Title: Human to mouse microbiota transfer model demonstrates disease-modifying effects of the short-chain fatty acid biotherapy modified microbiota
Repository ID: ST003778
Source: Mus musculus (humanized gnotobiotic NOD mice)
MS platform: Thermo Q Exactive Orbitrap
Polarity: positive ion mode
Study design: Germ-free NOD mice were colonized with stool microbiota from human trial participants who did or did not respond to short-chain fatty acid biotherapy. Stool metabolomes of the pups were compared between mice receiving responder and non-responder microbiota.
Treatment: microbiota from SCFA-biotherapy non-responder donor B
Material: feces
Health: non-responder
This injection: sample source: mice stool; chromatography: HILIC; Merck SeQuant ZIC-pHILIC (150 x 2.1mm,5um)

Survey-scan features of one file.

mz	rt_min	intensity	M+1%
219.6034	14.07	1.5e6	-
382.1712	14.09	2.5e6	-
246.1818	14.09	2.5e6	-
390.1998	14.09	1.5e6	-
420.1621	14.09	1.2e6	-
261.1450	14.09	1.2e6	-
416.2145	14.10	2.7e6	-
246.1091	14.10	2.7e6	-
178.0716	14.10	2.0e6	-
224.0927	14.10	1.9e6	-
227.0646	14.10	1.7e6	-
188.0924	14.10	1.5e6	-
217.6167	14.10	1.5e6	-
206.0865	14.10	1.3e6	-
442.1919	14.10	1.0e6	-
245.0755	14.12	1.4e6	-
474.1740	14.13	2.8e6	-
416.1548	14.13	1.3e6	-
223.0929	14.15	1.7e6	-
347.1817	14.15	1.7e6	-
297.1451	14.17	3.9e6	-
327.1544	14.17	1.4e6	-
233.0639	14.17	1.3e6	-
294.1672	14.17	1.2e6	-
209.0928	14.18	2.8e6	-
353.1711	14.20	2.4e6	30
406.2192	14.20	2.2e6	-
338.1584	14.20	1.1e6	-
277.1038	14.21	3.2e6	-
313.1379	14.21	2.3e6	-
389.1677	14.21	2.1e6	-
409.1823	14.21	2.1e6	-
276.1933	14.21	1.9e6	-
210.0977	14.21	1.2e6	-
317.0965	14.21	1.2e6	-
225.1167	14.23	2.8e6	-
245.1138	14.23	2.7e6	-
219.1346	14.23	2.2e6	-
345.1647	14.23	1.7e6	-
379.1510	14.23	1.7e6	-
343.1467	14.23	1.5e6	-
293.6516	14.23	1.3e6	-
297.1080	14.24	1.8e6	-
337.1608	14.24	1.3e6	-
271.1290	14.26	2.1e6	-
233.1138	14.26	2.0e6	-
448.1931	14.26	1.6e6	-
130.0978	14.27	3.1e6	-
241.1187	14.27	1.7e6	-
296.1974	14.27	1.2e6	-
321.1297	14.27	1.1e6	-
278.1506	14.29	3.3e6	-
263.1242	14.29	3.0e6	-
154.0979	14.29	1.5e6	-
190.1192	14.29	1.4e6	-
386.1925	14.29	1.2e6	-
204.5983	14.29	1.1e6	-
379.1837	14.30	1.8e6	-
285.1575	14.30	1.4e6	-
302.1707	14.32	2.8e6	-
311.1607	14.32	2.5e6	-
275.1361	14.32	1.0e6	-
174.0879	14.33	2.3e6	-
333.1658	14.33	1.7e6	-
486.1825	14.33	1.3e6	-
430.1840	14.33	1.2e6	-
264.0719	14.35	4.1e6	-
273.1082	14.35	2.7e6	-
296.1174	14.35	1.8e6	-
371.1818	14.35	1.2e6	-
308.1538	14.36	3.7e6	-
228.0510	14.36	3.5e6	-
220.0822	14.36	3.1e6	-
352.1871	14.38	2.4e6	-
150.0765	14.38	1.6e6	-
226.0717	14.39	4.2e6	14
212.0538	14.39	4.0e6	17
384.2136	14.39	3.6e6	-
315.1545	14.39	2.2e6	-
204.1432	14.39	1.7e6	-
253.1111	14.41	4.7e6	-
208.0724	14.41	3.3e6	-
466.2315	14.41	1.8e6	-
277.0899	14.41	1.7e6	-
279.1555	14.41	1.7e6	-
365.1832	14.41	1.6e6	-
490.2175	14.41	1.2e6	-
255.0977	14.41	1.1e6	-
323.1458	14.41	1.1e6	-
237.0973	14.41	1.1e6	-
218.0665	14.41	1.0e6	-
256.0934	14.42	5.3e6	-
181.0500	14.42	1.4e6	-
349.1611	14.42	1.3e6	-
172.0609	14.44	3.2e6	-
398.2056	14.44	1.9e6	-
367.1712	14.44	1.9e6	-
359.1577	14.44	1.7e6	-
312.1299	14.44	1.5e6	-
144.0659	14.44	1.2e6	-
432.1729	14.45	1.3e6	-
418.1864	14.45	1.1e6	-
309.1290	14.47	4.0e6	13
329.1712	14.47	3.3e6	-
249.1451	14.47	1.7e6	-
324.1560	14.47	1.6e6	-
159.0769	14.48	3.9e6	-
408.1145	14.48	1.4e6	-
325.1133	14.48	1.1e6	-
228.1794	14.48	1.1e6	-
396.1497	14.48	1.0e6	-
268.1037	14.50	4.6e6	-
110.0714	14.50	3.2e6	-
236.1863	14.50	2.4e6	-
361.1726	14.50	1.3e6	-
457.2527	14.52	3.6e6	-
280.1033	14.52	1.5e6	-
341.1709	14.52	1.4e6	-
473.1767	14.52	1.1e6	-
251.1121	14.53	5.5e6	-
125.0763	14.53	4.2e6	-
250.0928	14.53	1.9e6	-
406.1943	14.53	1.6e6	-
313.1149	14.53	1.4e6	-
355.1868	14.53	1.4e6	-
217.1300	14.55	5.1e6	-
161.0924	14.55	2.1e6	-
254.1240	14.55	1.5e6	-
428.1798	14.55	1.3e6	-
228.0983	14.56	1.2e6	-
421.1457	14.58	1.9e6	-
304.1392	14.58	1.5e6	-
287.1237	14.58	1.2e6	-
452.1774	14.58	1.1e6	-
296.0996	14.59	4.3e6	-
218.1139	14.59	1.7e6	-
289.1391	14.59	1.5e6	-
198.0978	14.61	4.9e6	-
253.1195	14.61	3.0e6	-
178.1079	14.61	2.6e6	-
303.1388	14.61	2.0e6	-
431.1673	14.61	1.5e6	-
292.1395	14.62	2.0e6	-
165.0885	14.62	1.9e6	-
434.1662	14.62	1.5e6	-
419.1777	14.62	1.1e6	-
342.1676	14.62	1.1e6	-
317.1936	14.62	1.1e6	-
166.0868	14.62	1.0e6	-
398.1925	14.64	2.2e6	-
343.1983	14.64	2.0e6	-
272.1123	14.64	1.6e6	-
342.1631	14.64	1.0e6	-
229.1536	14.64	1.0e6	-
230.1143	14.65	4.7e6	-
202.0716	14.65	1.7e6	-
364.1879	14.65	1.5e6	-
427.1829	14.68	3.1e6	-
203.1032	14.68	3.1e6	21
435.1984	14.68	1.2e6	-
211.1081	14.68	1.1e6	-
266.1004	14.70	1.9e6	-
330.1394	14.70	1.4e6	-
319.1979	14.70	1.2e6	-
355.1499	14.70	1.1e6	-
129.0661	14.71	4.8e6	-
344.1978	14.71	2.0e6	-
385.1243	14.71	1.2e6	-
257.1135	14.73	3.0e6	-
373.1601	14.73	2.9e6	27
333.1412	14.73	1.8e6	-
230.1029	14.73	1.6e6	-
278.1238	14.74	5.4e6	10
180.0872	14.74	4.1e6	-
266.1535	14.76	2.8e6	-
97.9915	14.76	2.0e6	-
194.1029	14.76	1.3e6	-
412.1824	14.76	1.2e6	-
420.2007	14.77	1.1e6	-
94.0622	14.80	4.2e6	-
529.2633	14.80	1.9e6	-
400.2088	14.80	1.8e6	-
247.0929	14.82	2.4e6	-
288.0758	14.82	2.3e6	-
418.2012	14.82	1.8e6	40
282.1567	14.82	1.3e6	-
267.0988	14.83	3.4e6	-
287.1362	14.83	2.0e6	-
398.1661	14.83	1.5e6	-
410.1661	14.85	4.7e6	20
102.0551	14.85	4.2e6	-
272.0885	14.85	2.7e6	-
292.0857	14.85	1.5e6	-
148.0396	14.85	1.4e6	-
335.1583	14.85	1.3e6	-
192.0248	14.85	1.1e6	-
337.1609	14.87	3.6e6	-
259.1405	14.87	3.3e6	-
256.1186	14.87	2.8e6	-
298.1766	14.87	2.3e6	-
367.2235	14.87	1.9e6	-
362.1557	14.87	1.5e6	-
204.1237	14.87	1.5e6	-
331.1983	14.87	1.2e6	-
289.1519	14.87	1.1e6	-
227.1397	14.88	4.6e6	-
365.2044	14.88	3.6e6	-
170.0430	14.88	1.7e6	-
533.2851	14.88	1.2e6	-
314.1363	14.88	1.0e6	-
154.0746	14.90	4.5e6	-
274.1401	14.90	4.1e6	-
256.0818	14.90	2.4e6	-
352.1817	14.90	1.5e6	-
112.0508	14.90	1.3e6	-
447.2062	14.90	1.1e6	-
331.1267	14.91	2.8e6	-
226.0827	14.91	2.7e6	-
358.2094	14.91	2.2e6	-
316.1876	14.91	1.9e6	-
349.2124	14.91	1.1e6	-
302.1706	14.93	2.5e6	-
308.0648	14.93	2.4e6	-
368.1561	14.93	1.4e6	-
488.1985	14.93	1.1e6	-
282.1076	14.94	2.6e6	-
148.0734	14.94	1.9e6	-
403.1826	14.94	1.4e6	-
324.1556	14.94	1.3e6	-
230.0960	14.96	1.8e6	-
361.1735	14.96	1.6e6	-
311.1170	14.96	1.6e6	-
292.1024	14.96	1.1e6	-
132.1022	14.96	1.1e6	-
380.1556	14.96	1.1e6	-
366.2062	14.96	1.1e6	-
357.1657	14.97	5.6e6	23
219.0981	14.97	3.0e6	-
302.1466	14.97	2.4e6	27
158.0452	14.97	2.1e6	-
216.0984	14.97	1.9e6	-
288.1203	14.97	1.6e6	-
201.0877	14.97	1.5e6	-
298.1016	14.97	1.1e6	-
289.1876	14.99	2.2e6	-
160.1085	14.99	2.0e6	-
259.0930	14.99	1.9e6	-
176.1116	14.99	1.3e6	-
246.0613	14.99	1.2e6	-
176.0559	15.00	5.5e6	-
131.0535	15.00	4.1e6	12
453.2093	15.00	3.1e6	-
447.1731	15.00	2.7e6	-
225.1160	15.00	1.9e6	-
283.1287	15.00	1.1e6	-
404.1553	15.02	4.7e6	40
291.1192	15.02	1.1e6	-
287.1234	15.02	1.0e6	-
190.1193	15.03	4.8e6	-
206.0455	15.03	3.6e6	-
236.1247	15.03	2.5e6	-
373.1739	15.03	2.3e6	-
169.0589	15.03	2.0e6	-
332.1824	15.03	1.6e6	-
132.0658	15.03	1.5e6	-
264.0484	15.03	1.2e6	-
172.0609	15.05	5.2e6	13
393.1871	15.05	5.0e6	28
271.1047	15.05	2.0e6	-
432.2465	15.05	1.8e6	-
313.1394	15.05	1.2e6	-
340.1606	15.05	1.1e6	-
287.0880	15.05	1.1e6	-
240.1349	15.06	5.4e6	-
244.1661	15.06	1.7e6	-
420.1681	15.06	1.6e6	-
466.2302	15.06	1.4e6	-
421.1932	15.06	1.4e6	-
204.1349	15.06	1.3e6	-
136.0640	15.08	5.1e6	-
188.0560	15.08	3.1e6	-
384.1506	15.08	2.2e6	-
463.2045	15.08	1.5e6	-
434.2177	15.08	1.3e6	-
264.1084	15.09	2.1e6	-
303.1780	15.11	2.9e6	-
334.1608	15.11	2.4e6	-
147.0854	15.11	1.4e6	-
219.0271	15.11	1.3e6	-
415.1828	15.11	1.3e6	-
242.0667	15.11	1.2e6	-
432.2104	15.11	1.2e6	-
256.6217	15.11	1.1e6	-
231.1092	15.12	3.6e6	-
249.1079	15.12	1.2e6	-
416.2148	15.14	3.5e6	-
293.1347	15.14	2.2e6	-
398.2041	15.14	1.6e6	-
482.2195	15.14	1.4e6	-
319.1632	15.14	1.1e6	-
206.0665	15.14	1.0e6	-
359.1580	15.15	1.1e6	-
312.0828	15.17	2.6e6	-
272.1723	15.17	1.3e6	-
382.1968	15.17	1.1e6	-
278.0881	15.18	1.0e6	-
335.0644	15.20	4.6e6	-
311.1607	15.20	1.6e6	-
481.2150	15.22	4.8e6	-
321.1485	15.22	3.9e6	28
275.1360	15.22	2.6e6	-
87.0441	15.22	1.6e6	-
238.0928	15.22	1.3e6	-
371.2295	15.22	1.1e6	-
493.2084	15.22	1.0e6	-
118.1005	15.23	4.9e6	-
118.0697	15.23	4.2e6	-
301.6488	15.23	2.2e6	-
381.1863	15.23	1.8e6	-
116.0344	15.23	1.5e6	-
173.0213	15.23	1.4e6	-
117.0661	15.23	1.1e6	-
139.0556	15.25	1.6e6	-
359.1810	15.25	1.4e6	-
206.6193	15.25	1.3e6	-
358.1356	15.25	1.3e6	-
376.1838	15.26	4.8e6	-
118.1186	15.28	3.1e6	-
496.2908	15.28	2.2e6	-
331.1254	15.28	2.0e6	-
291.1553	15.28	1.9e6	-
174.0878	15.28	1.5e6	-
223.0938	15.28	1.1e6	-
142.0502	15.28	1.1e6	-
245.1135	15.29	2.0e6	-
501.2301	15.29	1.9e6	-
118.0546	15.31	2.8e6	-
339.1070	15.31	1.9e6	-
192.1389	15.31	1.5e6	-
267.1155	15.31	1.1e6	-
570.4234	15.34	2.4e6	-
119.0838	15.35	4.5e6	-
323.1327	15.35	2.3e6	-
232.0457	15.35	2.2e6	-
336.0484	15.35	2.1e6	-
399.1765	15.35	1.9e6	-
340.1717	15.35	1.2e6	-
432.1728	15.35	1.1e6	-
470.1872	15.37	1.3e6	-
86.0602	15.38	4.5e6	-
374.1444	15.38	1.7e6	-
386.2040	15.38	1.2e6	-
118.0522	15.40	3.6e6	-
205.0825	15.40	1.6e6	-
230.1027	15.40	1.2e6	-
289.1515	15.41	2.4e6	-
325.0433	15.41	1.4e6	-
309.1662	15.41	1.2e6	-
118.0749	15.43	5.1e6	-
345.1652	15.43	3.9e6	-
266.0866	15.43	2.8e6	-
266.0934	15.43	2.7e6	-
305.1348	15.43	2.1e6	-
319.1259	15.43	2.1e6	-
344.2548	15.43	2.1e6	-
278.1240	15.43	1.1e6	-
130.1593	15.44	2.8e6	-
447.2095	15.44	1.4e6	-
139.0686	15.44	1.1e6	-
373.1604	15.46	3.6e6	-
212.1218	15.46	2.8e6	-
247.6466	15.46	2.2e6	-
245.1864	15.46	1.7e6	-
295.1144	15.46	1.1e6	-
291.1192	15.47	1.5e6	-
227.1142	15.47	1.0e6	-
346.1351	15.49	4.1e6	-
446.1927	15.49	1.2e6	-
118.0696	15.50	5.1e6	-
126.0223	15.50	4.2e6	-
203.1145	15.50	3.4e6	-
331.1502	15.50	3.0e6	-
148.0972	15.50	2.5e6	-
122.0813	15.50	2.0e6	-
266.1008	15.50	1.4e6	-
314.6564	15.50	1.2e6	-
434.2167	15.50	1.2e6	-
502.2145	15.50	1.1e6	-
216.0638	15.52	5.6e6	-
352.1606	15.52	3.6e6	-
415.1464	15.52	1.8e6	-
403.1351	15.53	4.4e6	-
247.1447	15.53	4.0e6	-
276.1668	15.53	2.4e6	-
329.1936	15.53	1.9e6	-
174.0878	15.53	1.3e6	-
302.1356	15.53	1.2e6	-
110.0602	15.55	2.4e6	-
332.1566	15.55	2.1e6	-
314.1099	15.55	1.8e6	-
